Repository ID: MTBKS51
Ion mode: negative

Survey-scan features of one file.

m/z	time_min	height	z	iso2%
103.916	18.36	9.7e0	-	-
362.756	18.36	5.2e0	-	-
145.927	18.37	1.9e1	-	-
652.620	18.37	9.1e0	-	-
162.984	18.38	7.1e0	-	-
615.697	18.38	7.1e0	-	-
219.867	18.38	6.1e0	-	-
421.768	18.38	5.1e0	-	-
609.632	18.38	4.1e0	-	-
234.903	18.38	6.1e0	-	-
138.903	18.38	5.1e0	-	-
134.986	18.39	1.0e1	-	-
161.880	18.39	6.0e0	-	-
115.920	18.39	4.1e0	-	-
103.921	18.40	1.5e1	-	-
117.929	18.40	7.1e0	-	-
129.880	18.41	7.5e0	-	-
379.772	18.42	9.9e0	-	-
375.793	18.42	6.1e0	-	-
687.599	18.43	5.3e0	-	-
171.871	18.43	5.1e0	-	-
681.555	18.43	4.1e0	-	-
130.890	18.44	7.1e0	-	-
387.777	18.44	5.1e0	-	-
548.681	18.46	7.1e0	-	-
117.934	18.46	6.1e0	-	-
134.869	18.47	8.1e0	-	-
162.976	18.48	9.1e0	-	-
105.935	18.49	6.1e0	-	-
152.893	18.49	2.2e1	-	-
535.717	18.49	5.1e0	-	-
172.879	18.49	5.1e0	-	-
183.010	18.51	1.6e1	-	-
178.978	18.51	5.1e0	-	-
180.896	18.52	1.1e1	-	-
367.755	18.53	5.1e0	-	-
469.778	18.54	1.0e1	-	-
114.950	18.54	5.1e0	-	-
162.934	18.54	5.1e0	-	-
178.856	18.54	5.1e0	-	-
103.919	18.54	1.2e1	-	-
206.963	18.55	8.1e0	-	-
146.886	18.55	6.1e0	-	-
128.929	18.56	7.1e0	-	-
100.931	18.56	6.0e0	-	-
129.877	18.57	6.1e0	-	-
132.865	18.58	1.0e1	-	-
190.882	18.58	5.6e0	-	-
270.867	18.58	5.1e0	-	-
164.887	18.59	5.1e0	-	-
376.775	18.59	5.1e0	-	-
234.918	18.60	6.1e0	-	-
263.869	18.60	1.6e1	-	-
118.992	18.60	9.1e0	-	-
379.783	18.60	7.1e0	-	-
145.928	18.61	1.7e1	-	-
134.860	18.61	7.1e0	-	-
307.851	18.63	1.8e1	-	-
229.016	18.63	8.1e0	-	-
158.891	18.63	7.2e0	-	-
387.775	18.63	4.1e0	-	-
263.862	18.65	2.1e1	-	-
458.770	18.66	4.1e0	-	-
134.984	18.67	1.4e1	-	-
118.990	18.68	8.1e0	-	-
217.865	18.69	1.7e1	-	-
453.768	18.70	8.1e0	-	-
148.897	18.70	7.1e0	-	-
162.980	18.71	1.4e1	-	-
103.918	18.71	1.1e1	-	-
206.968	18.72	1.4e1	-	-
159.894	18.72	1.2e1	-	-
215.869	18.72	5.1e0	-	-
146.933	18.73	2.5e1	-	-
190.925	18.73	2.4e1	-	-
134.862	18.73	1.1e1	-	-
387.799	18.73	4.1e0	-	-
160.890	18.75	1.0e1	-	-
180.900	18.75	9.9e0	-	-
132.869	18.75	8.1e0	-	-
105.933	18.77	6.1e0	-	-
178.974	18.78	1.4e1	-	-
118.990	18.79	7.1e0	-	-
130.886	18.79	4.1e0	-	-
250.851	18.80	6.1e0	-	-
146.889	18.81	1.0e1	-	-
137.007	18.82	5.7e1	-	-
190.922	18.82	2.4e1	-	-
307.856	18.82	1.7e1	-	-
164.893	18.82	6.1e0	-	-
116.926	18.83	1.7e1	-	-
206.971	18.84	1.5e1	-	-
420.794	18.85	4.1e0	-	-
162.981	18.86	9.1e0	-	-
104.926	18.86	5.1e0	-	-
173.867	18.87	1.7e1	-	-
206.965	18.87	1.6e1	-	-
136.867	18.88	8.1e0	-	-
570.709	18.88	7.1e0	-	-
159.891	18.89	1.0e1	-	-
